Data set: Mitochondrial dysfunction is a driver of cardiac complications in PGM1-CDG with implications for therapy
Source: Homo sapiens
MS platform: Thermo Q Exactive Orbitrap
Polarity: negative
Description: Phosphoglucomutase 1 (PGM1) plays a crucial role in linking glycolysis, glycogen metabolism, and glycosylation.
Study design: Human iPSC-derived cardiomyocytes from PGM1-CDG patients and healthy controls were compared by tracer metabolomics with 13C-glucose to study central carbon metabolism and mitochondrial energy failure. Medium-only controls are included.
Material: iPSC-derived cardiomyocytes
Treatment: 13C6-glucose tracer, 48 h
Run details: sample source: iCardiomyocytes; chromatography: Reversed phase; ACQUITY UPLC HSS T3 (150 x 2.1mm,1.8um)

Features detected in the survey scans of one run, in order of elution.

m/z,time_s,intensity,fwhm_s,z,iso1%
119.035,111,5.3e6,6,-,-
121.030,111,3.1e6,45,-,-
122.025,111,1.9e6,62,-,-
116.072,111,1.2e7,5,-,-
141.017,112,1.4e7,10,-,-
115.921,113,7.6e6,6,-,-
293.031,114,9.2e5,11,1,10
142.020,114,6.3e5,98,-,-
141.017,116,1.4e7,5,-,-
180.067,116,6.3e6,20,-,-
148.044,116,5.9e6,25,1,6
119.035,116,4.0e6,2,-,-
156.991,116,1.3e6,42,-,-
230.047,116,5.4e5,28,-,-
235.979,117,7.4e5,3,-,-
116.072,117,6.4e6,6,-,-
119.035,119,4.2e6,4,-,-
155.002,120,2.1e6,21,1,3
236.976,120,1.8e6,116,1,19
232.975,120,1.1e6,60,1,7
141.017,121,1.2e7,10,-,-
236.971,121,9.0e6,20,1,6
140.012,121,2.9e6,19,-,-
249.978,121,2.2e6,17,-,-
411.935,121,6.9e5,42,1,8
168.067,121,5.8e5,38,-,-
370.922,121,5.2e5,40,-,-
369.925,121,4.7e5,41,-,-
119.035,123,3.8e6,5,-,-
235.978,123,5.2e5,4,-,-
116.929,125,6.2e6,10,-,-
325.003,128,6.4e5,27,-,-
115.921,129,3.0e6,7,-,-
119.035,131,3.7e6,5,-,-
235.979,131,4.9e5,2,-,-
130.087,133,4.8e6,3,-,-
116.929,134,6.7e6,14,-,-
148.044,134,5.8e6,11,1,6
119.035,134,4.2e6,4,-,-
156.013,134,2.2e6,23,-,-
207.968,134,6.8e5,62,-,-
140.012,135,2.8e6,23,-,-
121.030,135,2.5e6,23,-,-
122.025,135,1.6e6,23,-,-
158.939,135,1.5e6,36,-,-
235.979,135,7.7e5,2,-,-
141.017,136,1.1e7,10,-,-
119.035,137,4.0e6,3,-,-
236.971,138,8.5e6,14,-,-
180.067,138,7.5e6,23,1,10
249.978,138,2.4e6,49,1,6
291.988,138,1.3e6,64,-,-
412.933,138,4.8e5,55,-,-
130.087,138,1.3e7,5,-,-
238.969,138,1.2e6,23,-,-
119.035,140,4.2e6,3,-,-
115.921,141,3.0e6,4,-,-
119.035,143,3.7e6,5,-,-
141.017,147,9.3e6,4,-,-
236.971,147,7.7e6,14,-,-
119.035,148,4.7e6,18,-,-
308.044,152,5.6e5,42,-,-
378.120,155,6.0e5,27,1,17
116.929,158,6.7e6,11,-,-
115.921,158,2.7e6,11,-,-
121.030,158,2.4e6,65,-,-
306.049,158,1.4e6,43,-,-
293.031,158,6.1e5,43,1,13
141.017,158,9.9e6,6,-,-
236.971,158,8.0e6,137,-,-
307.047,158,3.1e6,44,1,10
212.090,158,2.0e6,40,1,10
116.929,162,6.0e6,5,-,-
119.035,165,4.0e6,9,-,-
180.067,171,7.5e6,26,-,-
141.017,172,9.1e6,3,-,-
235.979,176,6.7e5,4,-,-
141.017,177,9.2e6,3,-,-
116.929,177,6.8e6,20,-,-
115.921,177,2.6e6,14,-,-
141.017,181,1.0e7,8,-,-
119.035,181,4.1e6,10,-,-
119.035,195,4.8e6,18,-,-
130.944,200,1.2e6,36,-,-
116.929,201,7.2e6,5,-,-
141.017,204,1.0e7,7,-,-
115.921,204,3.2e6,10,-,-
116.929,206,8.1e6,10,-,-
155.002,206,2.4e6,81,-,-
119.035,210,3.9e6,6,-,-
235.979,210,5.5e5,3,-,-
96.970,211,1.1e6,116,-,-
141.017,212,1.0e7,4,1,4
115.921,212,2.9e6,6,-,-
155.002,212,2.4e6,7,-,-
140.012,213,3.4e6,35,-,-
119.035,214,3.5e6,2,-,-
114.056,214,1.6e6,20,-,-
119.035,216,4.0e6,7,-,-
115.921,217,2.9e6,6,-,-
141.017,218,8.7e6,4,-,-
140.012,220,3.4e6,18,-,-
115.921,223,2.9e6,11,-,-
155.002,223,2.4e6,13,-,-
116.929,225,8.0e6,4,-,-
141.017,225,1.0e7,4,-,-
242.080,230,4.0e6,77,1,8
168.043,230,1.6e6,71,-,-
115.921,234,2.8e6,4,-,-
116.929,236,6.4e6,3,-,-
141.017,240,1.1e7,15,-,-
116.929,240,9.3e6,13,-,-
119.035,240,4.1e6,22,-,-
115.921,240,3.1e6,18,-,-
114.056,240,1.9e6,31,-,-
141.017,247,1.1e7,4,-,-
119.035,247,4.0e6,3,-,-
116.929,250,9.0e6,3,-,-
119.035,252,4.0e6,5,-,-
115.921,255,2.8e6,4,-,-
141.017,259,1.1e7,3,-,-
141.017,263,1.2e7,5,-,-
115.921,264,3.1e6,18,-,-
119.035,266,4.4e6,7,-,-
141.017,267,1.0e7,3,-,-
119.035,271,4.3e6,2,-,-
116.929,273,8.4e6,4,-,-
141.017,274,1.2e7,9,-,-
119.035,274,3.8e6,4,-,-
142.020,277,5.4e5,73,-,-
141.017,283,1.2e7,6,-,-
141.017,285,1.3e7,2,-,-
115.921,285,3.1e6,15,-,-
156.013,285,3.0e6,179,-,-
142.020,290,5.3e5,13,-,-
119.035,292,4.5e6,19,-,-
148.053,294,8.9e5,6,-,-
141.017,295,1.0e7,3,-,-
116.929,295,8.0e6,2,-,-
148.053,297,1.3e6,3,-,-
146.046,297,3.1e6,8,-,-
141.017,299,1.2e7,4,-,-
116.929,299,1.0e7,5,-,-
164.072,299,3.2e6,16,-,-
115.921,299,2.9e6,14,-,-
119.035,299,4.1e6,7,-,-
146.046,301,5.0e6,4,-,-
119.035,304,4.6e6,7,-,-
146.046,309,6.6e6,5,-,-
116.929,313,1.1e7,16,-,-
141.017,313,1.2e7,5,-,-
114.056,314,2.3e6,104,-,-
146.046,315,7.3e6,7,-,-
119.035,315,4.0e6,8,-,-
119.035,317,4.4e6,4,-,-
146.046,320,7.8e6,5,-,-
119.035,321,4.4e6,4,-,-
122.025,322,1.6e6,179,-,-
141.017,322,1.3e7,25,-,-
115.921,322,2.8e6,18,-,-
156.103,323,3.3e6,95,-,-
132.013,323,6.1e5,14,-,-
119.035,326,5.3e6,6,-,-
146.046,327,8.9e6,7,-,-
148.053,327,3.8e6,29,-,-
164.072,327,3.6e6,29,-,-
119.035,331,4.8e6,4,-,-
146.046,332,9.0e6,9,-,-
115.921,332,2.8e6,6,-,-
119.035,337,5.3e6,4,-,-
146.046,337,8.9e6,4,-,-
146.046,342,1.1e7,4,-,-
115.921,343,2.7e6,16,-,-
121.030,343,2.3e6,135,-,-
221.958,343,2.2e6,271,-,-
177.968,343,1.4e6,65,-,-
212.075,343,1.5e7,21,-,-
116.929,343,1.3e7,17,-,-
141.017,343,1.3e7,7,-,-
236.971,343,8.3e6,21,-,-
148.053,343,5.1e6,18,-,-
208.950,343,2.5e6,67,-,-
156.013,343,2.0e6,21,-,-
122.025,343,1.7e6,21,-,-
94.030,343,1.5e6,302,-,-
220.960,343,1.4e6,114,-,-
303.961,343,1.0e6,64,-,-
174.955,343,7.7e5,67,-,-
222.956,345,5.4e5,70,-,-
119.035,347,5.0e6,6,-,-
155.002,347,3.3e6,122,-,-
146.046,349,1.2e7,7,-,-
164.072,349,8.9e6,9,-,-
148.053,351,5.9e6,5,-,-
147.049,351,1.5e6,28,-,-
158.119,352,2.8e6,4,1,9
165.075,352,1.6e6,4,-,-
146.046,353,1.4e7,2,-,-
116.929,353,1.2e7,2,-,-
212.075,353,1.3e7,136,-,-
340.033,353,8.5e5,7,1,13
253.987,353,5.6e5,6,-,-
147.045,353,4.8e5,4,-,-
141.017,354,1.2e7,4,-,-
148.053,354,7.0e6,4,-,-
341.031,354,1.7e6,6,1,13
246.075,354,1.3e6,6,1,12
146.046,359,1.5e7,6,-,-
119.035,359,4.9e6,4,-,-
115.921,360,2.8e6,13,-,-
148.053,362,7.5e6,6,-,-
119.035,363,4.9e6,8,-,-
189.052,364,8.5e5,9,1,11
160.062,367,1.3e6,9,1,6
271.940,368,1.9e6,62,-,-
217.003,368,1.9e6,279,-,-
115.921,369,2.8e6,4,-,-
318.974,369,8.4e5,64,-,-
116.929,370,1.4e7,4,-,-
317.976,372,2.6e6,64,-,-
302.963,372,7.5e5,64,-,-
141.017,373,1.3e7,11,-,-
127.001,373,2.2e6,138,-,-
201.026,373,6.7e5,283,-,-
119.035,374,5.3e6,8,-,-
213.908,375,9.2e5,54,-,-
94.981,375,5.2e5,115,-,-
148.053,376,1.1e7,15,-,-
316.978,376,2.1e6,65,-,-
300.127,376,8.0e5,60,-,-
141.017,376,1.1e7,4,-,-
99.009,377,5.1e5,62,-,-
150.059,378,4.1e6,27,-,-
223.020,379,6.1e5,123,-,-
148.053,379,1.6e7,3,-,-
116.929,380,1.6e7,19,-,-
149.056,380,5.1e6,11,-,-
128.035,380,3.2e6,23,-,-
151.063,380,2.4e6,11,-,-
150.059,380,5.5e6,2,-,-
141.017,382,1.2e7,14,-,-
149.056,382,8.2e6,2,-,-
128.035,382,4.6e6,2,-,-
150.059,383,8.4e6,2,-,-
130.042,384,2.3e6,5,-,-
128.035,385,6.7e6,2,-,-
119.035,385,5.6e6,7,-,-
149.056,386,1.5e7,2,-,-
247.978,386,1.0e6,3,-,-
102.056,387,6.6e6,6,-,-
128.035,387,1.0e7,3,1,12
151.063,387,8.8e6,6,-,-
247.978,388,1.2e6,3,-,-
319.094,388,8.5e5,17,-,-
130.042,389,4.7e6,5,-,-
245.971,389,2.8e6,12,1,11
131.045,389,1.4e6,13,-,-
183.971,389,1.3e6,11,1,15
194.906,389,8.3e5,29,-,-
201.981,389,7.4e5,10,-,-
318.090,389,6.7e5,17,-,-
185.978,389,5.8e5,10,-,-
128.035,389,1.2e7,8,1,10
104.063,389,7.5e5,18,-,-
133.052,389,5.7e5,13,-,-
105.066,389,4.8e5,19,-,-
102.056,390,7.0e6,14,-,-
132.049,390,1.4e6,13,-,-
293.099,390,7.1e5,12,1,22
351.025,390,5.1e5,17,-,-
151.063,390,9.2e6,9,1,2
119.035,390,5.0e6,3,-,-
115.921,390,3.0e6,22,-,-
103.060,390,2.5e6,19,-,-
315.081,390,2.0e6,17,-,-
317.087,390,1.7e6,18,-,-
352.022,390,8.7e5,18,1,39
295.105,390,5.4e5,13,-,-
147.043,390,5.4e5,14,-,-
191.020,390,5.2e5,15,-,-
116.929,391,9.1e6,3,-,-
98.025,391,1.1e6,28,-,-
244.023,391,5.7e5,20,1,15
350.016,392,1.0e6,19,-,-
349.018,393,5.8e5,17,1,23
103.031,394,5.3e5,22,-,-
150.059,394,1.4e7,6,-,-
147.049,394,1.2e7,3,-,-
146.044,394,5.6e5,11,-,-
115.921,395,3.2e6,4,-,-
119.035,396,4.2e6,3,-,-
261.986,396,1.8e6,31,1,14
149.056,397,1.1e7,8,-,-
141.017,397,9.1e6,2,-,-
228.049,399,1.7e6,33,-,-
263.982,399,7.2e5,31,-,-
141.017,400,1.1e7,4,-,-
115.921,400,3.2e6,4,-,-
168.028,400,2.2e6,31,-,-
117.019,400,1.0e6,35,1,12
264.991,400,8.5e5,43,-,-
170.035,400,8.3e5,31,-,-
230.056,400,7.0e5,33,-,-
132.030,401,6.1e6,8,-,-
262.984,401,2.2e6,43,-,-
263.993,401,7.6e5,36,-,-
134.037,402,1.7e6,9,-,-
132.030,403,8.2e6,2,-,-
132.030,408,1.4e7,3,-,-
119.035,410,5.8e6,20,-,-
134.037,419,6.0e6,22,-,-
214.033,419,1.5e6,25,-,-
248.969,419,1.4e6,25,1,12
136.044,419,1.3e6,22,-,-
247.971,419,1.1e6,20,-,-
135.040,420,4.1e6,23,-,-
133.034,420,2.8e6,22,1,9
221.946,420,6.2e5,17,-,-
176.093,420,5.0e5,326,-,-
119.035,420,5.1e6,5,-,-
88.041,420,8.9e5,21,-,-
236.015,421,6.0e5,25,-,-
98.061,425,5.3e5,162,-,-
114.056,425,2.1e6,154,-,-
132.067,425,4.7e5,165,-,-
148.053,426,2.8e6,9,-,-
222.956,427,5.3e5,84,-,-
220.960,433,1.4e6,90,1,7
174.955,437,8.1e5,90,-,-
270.942,437,7.8e5,90,-,-
85.030,437,5.8e5,212,-,-
184.896,438,6.2e5,79,-,-
140.986,441,7.2e5,87,-,-
115.921,442,5.3e6,42,-,-
177.968,442,1.4e6,87,-,-
115.921,446,4.9e6,3,-,-
353.943,446,6.5e5,69,-,-
302.963,447,1.0e6,84,-,-
221.958,448,2.3e6,88,-,-
303.961,448,1.6e6,78,-,-
237.972,449,6.0e5,97,-,-
115.921,450,5.7e6,5,-,-
280.176,450,6.7e5,163,-,-
354.176,452,4.8e5,175,-,-
306.192,453,5.1e5,168,-,-
271.940,453,3.9e6,81,-,-
115.921,455,5.5e6,4,-,-
72.993,455,5.3e5,100,-,-
209.004,457,5.0e5,69,-,-
156.103,461,3.4e6,166,-,-
96.970,462,9.1e6,47,-,-
119.035,462,6.7e6,32,-,-
127.001,462,4.9e6,87,-,-
140.108,462,2.2e6,183,-,-
174.947,463,4.9e5,79,-,-
214.906,463,4.7e5,81,-,-
212.911,463,1.2e6,81,-,-
290.953,463,1.0e6,70,-,-
75.009,466,1.7e6,175,-,-
213.908,469,2.4e6,76,-,-
207.952,470,7.9e5,97,-,-
130.087,470,5.2e5,67,-,-
237.975,471,8.9e5,99,-,-
96.970,475,1.0e7,13,-,-
316.978,475,4.9e6,77,-,-
217.003,475,4.8e6,81,-,-
322.187,475,2.2e6,179,-,-
318.974,475,2.0e6,77,1,7
262.166,475,1.6e6,159,-,-
399.980,475,1.2e6,63,-,-
280.168,475,6.9e5,60,-,-
158.119,476,5.9e6,67,-,-
223.020,476,3.0e6,67,-,-
174.114,476,1.1e6,88,-,-
162.894,476,9.9e5,78,-,-
237.871,476,5.8e5,59,-,-
156.002,476,5.4e5,73,-,-
171.028,476,5.2e5,56,-,-
234.135,476,4.6e5,94,-,-
218.140,477,2.1e6,101,-,-
154.088,477,8.1e5,123,-,-
238.870,477,6.2e5,62,-,-
115.921,478,8.0e6,23,-,-
300.127,478,2.3e6,80,1,9
155.002,480,1.1e7,81,-,-
94.981,480,1.9e6,78,-,-
175.963,480,6.1e5,95,-,-
115.921,481,8.2e6,4,-,-
201.026,481,2.0e6,74,1,14
236.977,481,1.5e6,94,-,-
172.958,481,9.3e5,65,-,-
171.030,481,4.9e5,39,-,-
119.035,481,6.3e6,19,-,-
121.030,481,4.4e6,182,-,-
234.872,481,5.3e5,60,-,-
186.885,481,5.2e5,77,-,-
240.968,481,5.0e5,94,-,-
317.976,482,7.3e6,72,-,-
208.950,482,5.0e6,87,1,5
178.973,482,2.8e6,59,-,-
